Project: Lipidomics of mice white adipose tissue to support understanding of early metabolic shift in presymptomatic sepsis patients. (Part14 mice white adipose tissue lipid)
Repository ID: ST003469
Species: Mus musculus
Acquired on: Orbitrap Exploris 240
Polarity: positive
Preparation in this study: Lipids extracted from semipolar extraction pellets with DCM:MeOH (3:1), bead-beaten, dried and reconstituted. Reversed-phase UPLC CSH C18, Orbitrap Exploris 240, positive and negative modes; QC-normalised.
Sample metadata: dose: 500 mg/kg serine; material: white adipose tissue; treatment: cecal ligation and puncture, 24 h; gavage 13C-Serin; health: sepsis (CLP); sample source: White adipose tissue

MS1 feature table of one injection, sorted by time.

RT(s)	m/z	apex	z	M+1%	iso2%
65	283.031	2.4e5	-	-	-
65	203.086	2.0e5	-	-	-
65	369.199	1.8e5	-	-	-
66	476.337	1.0e6	1	39	-
66	502.293	1.0e6	1	26	-
66	403.248	7.2e5	1	31	-
66	233.190	6.7e5	-	-	-
66	448.342	6.5e5	1	27	-
66	448.306	3.5e5	1	35	-
66	273.112	3.2e5	-	-	-
66	425.230	2.8e5	-	-	-
66	570.356	2.1e5	-	-	-
67	335.279	1.0e6	1	17	7
67	454.374	8.1e5	1	25	-
67	353.188	5.8e5	1	29	-
67	620.358	5.5e5	1	37	-
67	564.296	4.5e5	1	35	-
67	352.306	4.2e5	1	18	-
67	408.368	2.1e5	-	-	-
67	316.321	7.2e5	1	17	-
67	251.143	4.1e5	1	17	-
67	732.547	2.2e5	1	39	-
68	478.293	8.1e5	1	24	-
68	291.253	6.7e5	1	15	-
68	688.521	2.6e5	1	35	-
68	384.347	2.1e5	-	-	-
69	530.288	8.3e5	1	27	-
69	410.348	6.4e5	1	28	-
69	291.232	4.7e5	1	20	-
69	644.495	2.9e5	1	38	-
70	349.295	3.9e5	1	19	-
70	482.324	2.5e5	1	25	-
70	283.227	2.3e5	-	-	-
70	366.321	2.2e5	1	20	-
70	279.232	1.9e5	1	20	-
71	355.284	8.5e5	-	-	-
71	418.353	3.9e5	1	25	-
71	600.468	3.3e5	1	33	-
71	395.277	3.3e5	1	21	-
71	373.295	2.1e5	-	-	-
71	546.356	3.6e5	1	31	-
71	506.288	1.9e5	1	25	-
72	305.269	2.0e5	1	16	-
72	546.399	1.9e5	-	-	-
73	307.227	2.6e5	1	19	-
74	356.389	4.5e5	1	27	-
74	502.374	2.4e5	1	36	-
75	282.279	4.2e5	1	24	-
75	300.290	2.6e5	1	23	-
75	458.348	4.9e5	1	27	-
76	359.125	2.2e5	1	24	-
77	470.385	2.6e5	1	29	-
77	414.321	8.3e5	1	26	-
77	397.295	3.7e5	1	27	-
77	341.248	2.4e5	1	20	-
78	284.331	3.3e5	1	23	-
78	688.521	2.7e5	1	41	-
79	370.295	1.5e6	1	24	4
79	417.336	7.6e5	1	23	-
79	227.128	5.2e5	1	11	-
79	572.372	2.3e5	1	44	-
79	333.240	6.7e5	1	21	-
79	398.326	3.9e5	1	28	-
79	353.269	2.2e5	1	23	-
80	644.495	3.5e5	1	38	-
80	261.221	2.4e5	1	21	-
80	298.347	1.8e5	-	-	-
81	326.269	2.3e5	-	-	-
81	600.468	4.3e5	1	36	-
81	335.258	2.1e5	1	21	-
82	317.247	8.6e5	1	22	-
82	302.305	8.3e5	1	32	14
82	357.240	4.0e5	1	21	-
82	285.221	2.5e5	-	-	-
82	518.321	2.3e5	1	28	-
83	291.232	3.9e5	1	17	-
83	285.242	3.3e5	1	18	-
83	277.216	1.1e6	1	21	-
83	331.224	5.7e5	1	24	-
83	279.232	5.6e5	-	-	-
83	556.442	5.2e5	1	33	-
83	354.300	5.1e5	-	-	-
83	286.310	4.8e5	1	21	-
83	382.331	4.6e5	-	-	-
83	368.316	2.0e5	-	-	-
83	251.047	1.8e5	-	-	-
84	449.079	6.7e5	1	39	-
84	431.068	4.3e5	1	36	-
84	356.352	2.3e5	-	-	-
85	224.128	1.0e6	-	-	-
85	614.484	3.2e5	-	-	-
85	219.174	1.5e6	-	-	-
85	528.392	1.4e6	-	-	-
85	270.315	1.0e6	-	-	-
85	454.293	9.8e5	-	-	-
85	512.415	7.6e5	-	-	-
85	250.038	4.7e5	-	-	-
85	524.164	3.3e5	-	-	-
85	344.228	1.9e5	-	-	-
86	467.125	2.5e6	1	29	-
86	429.089	2.2e6	-	-	-
86	227.022	1.7e6	-	-	-
86	248.059	1.6e6	-	-	-
86	494.173	1.5e6	1	45	29
86	203.086	1.3e6	-	-	-
86	430.089	1.0e6	-	-	-
86	207.033	8.4e5	-	-	-
86	375.096	7.6e5	-	-	-
86	431.086	7.0e5	-	-	-
86	283.030	6.7e5	-	-	-
86	227.040	6.0e5	-	-	-
86	341.108	6.0e5	-	-	-
86	505.082	5.3e5	-	-	-
86	241.074	5.2e5	-	-	-
86	552.195	4.9e5	-	-	-
86	229.001	4.5e5	-	-	-
86	570.458	4.2e5	-	-	-
86	227.451	4.0e5	-	-	-
86	489.128	3.7e5	-	-	-
86	551.382	3.5e5	-	-	-
86	639.037	3.2e5	-	-	-
87	548.301	1.3e6	1	48	-
87	449.115	1.2e6	-	-	-
87	226.042	7.0e5	-	-	-
87	322.077	5.0e5	-	-	-
87	526.431	4.3e5	-	-	-
87	462.146	3.6e5	-	-	-
87	384.311	3.5e5	-	-	-
87	426.342	2.9e5	-	-	-
87	590.348	2.9e5	-	-	-
87	209.011	2.6e5	-	-	-
87	283.175	2.6e5	-	-	-
87	266.999	2.5e5	-	-	-
87	517.042	2.5e5	-	-	-
87	256.300	2.3e6	1	23	-
87	468.389	9.4e5	-	-	-
87	576.332	6.7e5	-	-	-
87	516.042	2.8e5	-	-	-
87	628.195	2.3e5	-	-	-
87	350.892	1.9e5	-	-	-
88	399.310	2.7e5	-	-	-
88	357.300	2.6e5	-	-	-
88	304.300	2.0e5	-	-	-
89	636.424	5.1e5	-	-	-
89	438.379	4.5e5	-	-	-
89	424.363	8.5e5	1	27	-
90	487.352	1.1e6	1	23	-
90	335.256	2.9e5	1	24	-
90	480.309	1.4e6	1	27	4
90	526.314	6.0e5	1	30	-
90	452.374	5.3e5	-	-	-
90	482.405	4.8e5	-	-	-
90	295.263	4.2e5	1	26	-
90	263.237	3.3e5	-	-	-
91	311.258	1.9e6	1	20	2
91	464.358	9.1e5	1	33	-
91	279.232	6.9e5	1	18	-
91	363.311	5.5e5	1	18	-
91	333.240	4.6e5	1	19	-
91	380.337	4.3e5	1	25	-
91	686.574	4.0e5	1	39	-
91	431.068	3.5e5	1	37	22
91	387.205	3.0e5	-	-	-
91	520.421	2.0e5	1	31	-
92	523.097	9.3e5	1	50	32
92	540.124	6.4e5	1	48	34
92	319.263	4.5e5	1	24	-
92	324.290	4.4e5	1	22	-
92	356.316	3.4e5	1	26	-
92	548.371	2.6e5	1	32	-
92	568.155	2.5e5	1	56	-
92	480.344	2.3e5	-	-	-
93	344.352	2.8e5	1	20	-
93	300.290	2.0e5	-	-	-
93	412.379	9.2e5	1	27	-
94	319.284	5.0e5	-	-	-
94	356.070	3.4e5	-	-	-
94	373.081	2.1e5	1	33	21
94	333.300	1.9e5	-	-	-
94	357.067	1.9e5	-	-	-
95	710.395	1.7e6	1	42	10
95	637.305	8.3e5	1	33	8
95	682.363	7.4e5	1	40	9
95	696.380	3.1e5	1	42	-
96	482.361	6.1e5	1	29	-
96	394.353	2.2e5	1	28	-
96	377.326	2.1e5	1	26	-
96	510.356	3.7e5	1	26	-
98	438.298	8.7e5	1	21	-
100	508.376	4.3e5	1	31	-
100	739.530	4.1e5	1	43	-
100	762.606	2.9e5	1	42	-
101	481.314	6.6e5	1	26	-
101	790.637	6.3e5	1	50	-
101	439.237	5.4e5	1	22	-
101	504.390	5.4e5	1	34	-
101	532.421	4.8e5	1	30	-
101	441.321	3.5e5	1	24	-
101	381.300	2.4e5	1	27	-
101	476.358	2.2e5	1	39	-
101	518.405	2.0e5	1	28	-
102	464.314	4.2e5	1	23	-
102	354.337	2.7e5	1	25	-
103	219.174	3.1e5	-	-	-
103	568.155	2.5e5	1	53	36
104	505.087	4.0e5	1	42	30
104	523.097	3.6e5	1	49	32
104	540.124	3.1e5	1	54	30
104	345.279	1.8e5	1	29	-
106	790.637	9.2e5	1	50	14
106	377.266	4.6e5	1	20	-
106	462.313	3.8e5	1	31	-
106	739.530	3.1e5	-	-	-
106	762.606	2.4e5	-	-	-
106	789.640	2.2e5	-	-	-
106	734.574	2.0e5	-	-	-
108	464.410	8.8e5	1	31	5
111	300.290	8.9e5	1	21	-
112	521.118	2.0e5	1	45	-
112	371.241	2.8e5	-	-	-
112	626.463	2.0e5	1	36	23
112	570.400	1.9e5	1	39	-
113	523.097	1.3e6	1	47	31
113	392.201	4.0e5	1	27	-
113	540.124	3.1e5	1	49	35
113	505.086	2.6e5	1	51	36
113	332.144	2.5e5	-	-	-
113	236.168	2.2e5	-	-	-
113	341.269	2.2e5	-	-	-
113	317.179	1.9e5	-	-	-
114	313.274	1.1e6	1	21	-
114	299.258	5.0e5	1	23	-
114	358.332	2.5e5	1	23	-
114	546.353	4.3e5	1	31	-
114	297.279	4.3e5	1	26	-
115	628.501	2.1e5	1	44	-
116	427.303	8.0e5	1	23	-
116	450.379	4.5e5	1	28	-
116	422.348	1.9e5	1	31	-
116	608.324	1.8e5	1	33	-
116	387.311	6.8e5	1	24	-
118	454.389	7.1e5	-	-	-
118	314.342	8.1e5	-	-	-
119	523.097	8.3e5	-	-	-
119	326.305	5.6e5	-	-	-
120	286.229	4.4e5	-	-	-
120	550.386	6.0e5	-	-	-
121	203.086	1.9e6	-	-	-
121	224.063	1.7e6	-	-	-
121	503.107	1.3e6	-	-	-
121	248.059	1.1e6	-	-	-
121	285.010	1.0e6	-	-	-
121	250.038	7.3e5	-	-	-
121	536.166	6.7e5	-	-	-
121	226.042	5.2e5	-	-	-
121	540.447	4.6e5	-	-	-
122	568.191	2.6e6	1	48	38
122	281.052	2.3e6	-	-	-
122	225.061	1.3e6	-	-	-
122	227.022	1.1e6	-	-	-
122	581.188	9.6e5	-	-	-
122	267.000	8.7e5	-	-	-
122	598.186	7.8e5	-	-	-
122	504.108	7.5e5	-	-	-
122	227.452	6.4e5	-	-	-
123	574.431	1.2e6	1	39	-
124	518.369	2.5e6	-	-	-
124	546.400	6.8e5	-	-	-
124	367.195	3.4e5	-	-	-
124	691.529	2.1e6	-	-	-
124	707.504	7.8e5	-	-	-
124	415.237	7.3e5	-	-	-
124	686.575	5.9e5	-	-	-
125	383.212	2.7e5	-	-	-
126	321.242	1.5e6	1	23	-
126	270.316	5.2e5	-	-	-
126	523.097	4.6e5	1	34	-
126	240.096	3.0e5	-	-	-
126	597.116	3.0e5	-	-	-
126	526.431	2.0e5	-	-	-
126	598.116	1.9e5	-	-	-
126	540.124	2.7e5	-	-	-
126	422.400	2.4e5	1	32	-
127	614.143	3.7e5	1	61	43
127	282.905	2.3e5	-	-	-
128	452.395	3.5e5	1	23	-
129	742.636	1.7e6	1	44	-
129	714.605	1.7e6	-	-	-
129	741.640	4.0e5	-	-	-
130	499.189	3.5e5	-	-	-
130	651.536	2.7e5	-	-	-
130	401.247	2.4e5	-	-	-
130	515.162	2.1e5	-	-	-
130	820.408	2.0e5	-	-	-
130	654.332	1.8e5	-	-	-
131	798.425	5.5e5	1	55	19
131	425.222	4.6e5	1	25	-
131	704.585	4.5e5	1	39	-
131	813.501	2.9e5	1	39	-
131	736.453	2.1e5	-	-	-
131	634.541	2.0e5	-	-	-
132	313.274	2.2e6	1	23	-
132	714.473	1.6e6	1	48	14
132	331.284	1.5e6	1	23	-
132	735.485	1.4e6	1	47	40
132	762.504	1.3e6	1	36	-
132	1037.772	1.3e6	1	59	20
132	685.521	1.1e6	1	25	-
132	528.405	1.1e6	2	58	-
132	683.544	9.9e5	1	32	-
132	680.535	8.1e5	2	87	-
132	712.514	7.1e5	-	-	-
132	729.536	6.0e5	1	50	26
132	399.259	5.9e5	1	26	-
132	771.529	5.5e5	1	40	-
132	371.240	5.4e5	1	24	-
132	684.526	4.2e5	2	117	-
132	369.241	4.2e5	1	33	-
132	729.486	4.0e5	1	45	17
132	432.227	3.9e5	-	-	-
132	769.471	3.4e5	1	47	-
132	694.540	3.1e5	-	-	-
132	1036.777	2.8e5	-	-	-
132	953.732	2.5e5	1	60	-
132	711.593	2.4e5	-	-	-
132	694.045	2.2e5	-	-	-
132	748.995	2.2e5	2	123	-
132	688.524	2.0e5	-	-	-
132	456.263	1.9e5	-	-	-
132	698.038	1.9e5	-	-	-
132	350.254	1.8e5	-	-	-
132	712.590	1.2e6	1	43	-
132	706.507	7.3e5	-	-	-
132	797.475	6.8e5	1	47	15
132	638.421	4.5e5	1	52	-
132	447.100	3.5e5	1	43	27
132	669.548	2.8e5	-	-	-
132	379.282	2.7e5	-	-	-
132	1006.646	2.5e5	1	82	-
132	740.491	1.8e5	-	-	-
133	437.218	2.0e5	-	-	-
133	533.280	9.5e5	1	33	-
133	483.226	6.7e5	1	27	-
133	716.549	6.3e5	-	-	-
133	733.519	5.9e5	1	61	18
133	538.387	4.1e5	-	-	-
133	709.541	3.6e5	1	48	-
133	327.289	3.1e5	-	-	-
133	609.467	2.0e5	-	-	-
134	615.144	2.7e5	-	-	-
134	623.456	2.0e5	-	-	-
135	355.070	2.4e6	1	33	29
135	408.308	5.1e5	1	16	-
135	368.201	4.7e5	-	-	-
135	673.472	3.8e5	1	27	-
135	727.599	3.7e5	-	-	-
135	210.110	2.1e5	-	-	-
135	228.196	7.0e5	-	-	-
135	448.185	6.1e5	-	-	-
135	778.673	5.6e5	1	44	-
135	505.086	4.4e5	1	54	-
135	476.216	3.6e5	1	44	-
135	203.086	3.5e5	-	-	-
135	449.186	3.0e5	-	-	-
136	431.384	4.9e5	1	26	-
136	459.416	2.8e5	1	41	-
136	484.417	2.2e5	-	-	-
137	690.141	1.2e6	1	57	44
137	540.124	1.1e6	1	45	33
137	523.097	8.2e5	1	46	32
137	568.155	4.7e5	1	51	41
137	582.207	3.8e5	-	-	-
137	718.172	3.5e5	1	64	57
137	314.342	2.4e5	-	-	-
138	740.621	4.4e5	-	-	-
139	794.668	7.2e5	1	42	14
139	743.561	6.2e5	1	40	12
139	441.252	5.5e5	1	27	-
139	768.652	4.8e5	1	47	12
139	766.637	3.8e5	1	49	-
139	738.606	3.7e5	-	-	-
142	519.139	8.2e5	1	53	29
142	554.442	7.1e5	1	39	-
142	759.535	4.2e5	-	-	-
142	424.415	4.0e5	-	-	-
142	480.157	2.6e5	-	-	-
142	490.353	2.3e5	-	-	-
143	717.546	8.7e5	1	42	18
143	733.519	5.5e5	1	51	22
143	481.352	5.4e5	1	34	-
143	704.191	4.1e5	1	57	47
143	463.130	3.7e5	-	-	-
143	495.308	3.0e5	1	37	-
143	707.505	2.7e5	-	-	-
143	716.549	2.2e5	-	-	-
143	447.269	2.1e5	-	-	-
143	466.329	1.3e6	1	29	-
143	943.715	1.3e6	1	58	18
143	466.426	1.3e6	1	34	-
143	560.369	7.0e5	1	28	-
